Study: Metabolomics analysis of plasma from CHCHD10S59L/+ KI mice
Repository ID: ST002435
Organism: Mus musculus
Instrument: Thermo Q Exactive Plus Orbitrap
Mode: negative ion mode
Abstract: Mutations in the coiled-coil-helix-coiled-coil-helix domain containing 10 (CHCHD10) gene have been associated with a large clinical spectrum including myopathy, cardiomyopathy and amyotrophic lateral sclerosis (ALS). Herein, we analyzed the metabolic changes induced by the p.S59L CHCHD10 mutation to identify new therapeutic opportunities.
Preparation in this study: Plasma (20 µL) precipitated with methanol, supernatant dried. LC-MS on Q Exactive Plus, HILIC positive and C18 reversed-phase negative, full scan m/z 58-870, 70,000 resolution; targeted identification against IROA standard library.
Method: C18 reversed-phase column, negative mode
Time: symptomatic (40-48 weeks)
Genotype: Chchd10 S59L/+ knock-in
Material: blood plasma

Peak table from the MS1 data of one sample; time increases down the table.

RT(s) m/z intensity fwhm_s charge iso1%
494 90.932 2.3e5 145 - -
494 184.097 1.9e5 4 - -
495 228.124 4.6e5 3 1 12
495 261.008 2.8e5 6 - -
495 360.071 2.7e5 3 1 18
495 178.977 1.8e5 200 - -
495 113.988 2.1e5 89 - -
495 295.130 3.9e5 3 1 18
496 118.926 3.1e5 3 - -
496 228.033 4.1e5 5 1 10
496 163.039 2.5e5 4 - -
496 146.960 4.1e5 37 - -
497 144.922 1.1e6 24 - -
497 214.108 6.5e5 4 1 12
497 238.075 2.9e5 4 - -
497 361.106 3.0e5 4 - -
497 174.055 2.8e5 4 - -
498 257.151 6.4e5 3 1 14
498 456.272 4.6e5 3 1 25
498 118.926 2.9e5 4 - -
498 258.135 2.7e5 4 1 14
498 710.817 2.5e5 3 2 73
499 188.035 2.1e5 9 - -
500 117.918 3.6e5 13 - -
501 119.034 3.6e5 23 - -
501 377.095 2.3e5 3 - -
501 309.107 8.4e5 3 1 14
502 363.120 8.0e5 3 1 20
502 198.113 6.3e5 3 1 10
502 130.086 3.0e5 3 - -
502 240.085 3.0e5 4 - -
502 247.028 2.4e5 5 - -
502 228.124 1.7e5 3 - -
503 117.918 3.8e5 3 - -
503 398.102 2.6e5 3 - -
503 333.183 2.4e5 3 1 21
504 118.926 3.1e5 3 - -
504 171.066 2.2e5 7 - -
504 117.918 3.5e5 3 - -
505 283.083 7.0e5 4 1 14
506 315.048 2.8e5 3 1 14
506 163.039 3.7e5 3 1 10
506 157.011 2.7e5 88 - -
506 138.019 1.0e6 4 1 8
506 158.978 3.5e5 90 - -
506 829.846 2.6e5 3 2 72
507 118.926 3.0e5 3 - -
507 192.928 2.0e5 91 - -
507 396.124 6.6e5 3 1 18
508 215.092 4.1e5 5 1 12
508 186.077 1.8e5 14 - -
508 118.926 3.1e5 1 - -
508 398.169 2.3e5 9 1 21
509 201.113 1.8e5 5 1 12
509 237.086 1.8e5 5 - -
510 242.944 6.0e5 61 - -
510 495.120 2.8e5 4 1 27
510 135.044 2.4e5 6 - -
510 203.092 6.6e5 8 - -
510 102.956 4.0e5 87 - -
511 260.054 8.4e5 4 1 15
512 245.013 2.8e5 5 - -
512 225.113 2.5e5 4 - -
512 179.055 2.1e5 84 - -
512 118.926 3.3e5 4 - -
512 219.030 1.9e5 7 - -
513 308.073 2.5e5 3 1 14
513 426.190 3.5e5 3 1 21
513 302.056 2.2e5 4 1 19
513 180.972 3.3e5 29 - -
513 310.931 2.2e5 30 - -
513 230.056 2.1e5 4 - -
513 247.119 2.1e5 4 - -
513 173.925 2.0e5 154 - -
514 164.926 3.6e5 89 - -
514 160.976 2.7e5 40 - -
514 187.097 4.9e5 4 - -
514 372.193 2.7e5 3 1 24
514 240.051 2.3e5 3 - -
514 182.082 1.8e5 4 - -
515 146.960 4.3e5 15 - -
515 283.130 4.0e5 5 - -
515 240.124 2.7e5 4 1 19
515 175.959 2.0e5 80 - -
515 248.961 3.1e5 29 - -
515 383.193 2.4e5 3 1 16
516 288.146 3.1e5 2 - -
516 258.146 2.2e5 2 - -
516 315.042 2.3e5 2 - -
517 384.059 2.6e5 2 - -
517 390.076 2.5e5 2 - -
517 429.083 5.1e5 4 - -
517 135.894 1.9e5 1 - -
517 165.055 1.1e6 8 - -
517 377.136 1.1e6 4 - -
517 226.108 1.1e6 3 - -
517 326.032 3.7e5 5 - -
517 58.004 3.6e5 3 - -
517 271.091 3.0e5 6 - -
517 278.116 2.9e5 1 - -
517 672.308 2.7e5 4 - -
518 68.994 1.2e6 236 - -
518 172.991 1.1e6 3 - -
518 114.933 1.0e6 16 - -
518 189.120 9.4e5 3 - -
518 302.034 6.8e5 3 - -
518 123.080 6.2e5 3 - -
518 136.891 6.0e5 4 - -
518 319.981 5.8e5 4 - -
518 740.326 4.0e5 3 - -
518 271.130 3.7e5 6 - -
518 96.968 3.6e5 89 - -
518 299.065 3.2e5 2 - -
518 257.151 3.0e5 2 - -
518 58.003 1.8e5 1 - -
518 659.273 1.2e6 3 1 50
518 472.152 1.2e6 4 1 34
518 169.086 1.0e6 3 - -
518 61.987 9.5e5 4 - -
518 217.071 6.7e5 4 - -
518 232.119 5.8e5 4 - -
518 599.306 5.0e5 3 - -
518 186.314 4.7e5 4 - -
518 128.034 4.3e5 76 - -
518 323.092 4.2e5 2 - -
518 618.272 3.5e5 2 - -
518 356.256 2.6e5 2 - -
518 582.326 2.5e5 2 - -
518 245.076 4.1e5 4 - -
518 681.255 2.2e5 2 - -
518 613.267 1.1e6 3 1 44
518 800.388 7.5e5 3 1 58
518 666.291 6.2e5 3 - -
518 288.044 6.1e5 3 - -
518 117.018 5.7e5 4 - -
518 118.926 5.3e5 10 - -
518 185.912 5.2e5 4 - -
518 186.444 5.0e5 3 - -
518 504.178 4.1e5 3 - -
518 110.974 4.0e5 2 - -
518 315.157 2.9e5 5 - -
518 185.785 2.8e5 2 - -
518 82.717 2.3e5 3 - -
519 270.075 1.1e6 5 - -
519 411.191 9.1e5 3 - -
519 464.207 8.7e5 4 - -
519 131.034 4.9e5 73 - -
519 391.188 3.9e5 4 - -
519 323.975 3.6e5 5 - -
519 479.178 3.2e5 3 - -
519 246.069 1.1e6 5 - -
519 375.240 7.1e5 3 - -
519 397.222 7.0e5 4 - -
519 256.106 6.5e5 4 - -
519 119.034 6.3e5 23 - -
519 321.978 5.8e5 5 - -
519 453.175 4.0e5 4 - -
519 97.065 3.8e5 2 - -
519 312.060 3.3e5 5 - -
519 604.319 7.4e5 4 - -
519 616.276 6.1e5 4 - -
519 212.002 5.7e5 9 - -
519 475.160 4.0e5 4 - -
519 242.997 3.8e5 5 - -
519 531.192 5.4e5 5 - -
519 180.066 3.4e5 3 - -
519 71.012 2.4e5 4 - -
520 518.157 1.1e6 4 - -
520 405.144 2.8e5 2 - -
520 413.170 2.5e5 5 - -
520 270.067 1.1e6 3 - -
520 525.175 5.6e5 5 - -
520 363.063 6.8e5 4 - -
520 258.992 4.8e5 6 - -
520 160.040 4.1e5 4 - -
520 441.210 2.8e5 2 - -
521 331.036 1.0e6 7 - -
521 114.933 8.2e5 20 - -
521 134.864 2.7e5 10 - -
521 334.045 2.3e5 1 - -
521 377.042 1.2e6 4 1 18
521 390.076 4.7e5 4 - -
521 384.059 4.6e5 4 - -
521 125.023 1.9e5 11 - -
521 338.054 1.8e5 1 - -
522 87.007 4.7e5 53 - -
522 315.042 3.0e5 3 - -
522 215.111 2.6e5 3 - -
522 298.128 2.5e5 3 - -
522 122.024 2.1e5 12 - -
522 242.049 2.1e5 3 - -
522 282.096 1.9e5 5 - -
522 275.023 5.3e5 4 - -
522 276.091 4.2e5 4 - -
522 602.200 1.8e5 4 - -
523 601.197 6.6e5 3 2 56
523 261.008 2.4e5 6 - -
523 253.029 2.0e5 4 - -
523 136.871 1.8e5 9 - -
523 117.918 6.6e5 16 - -
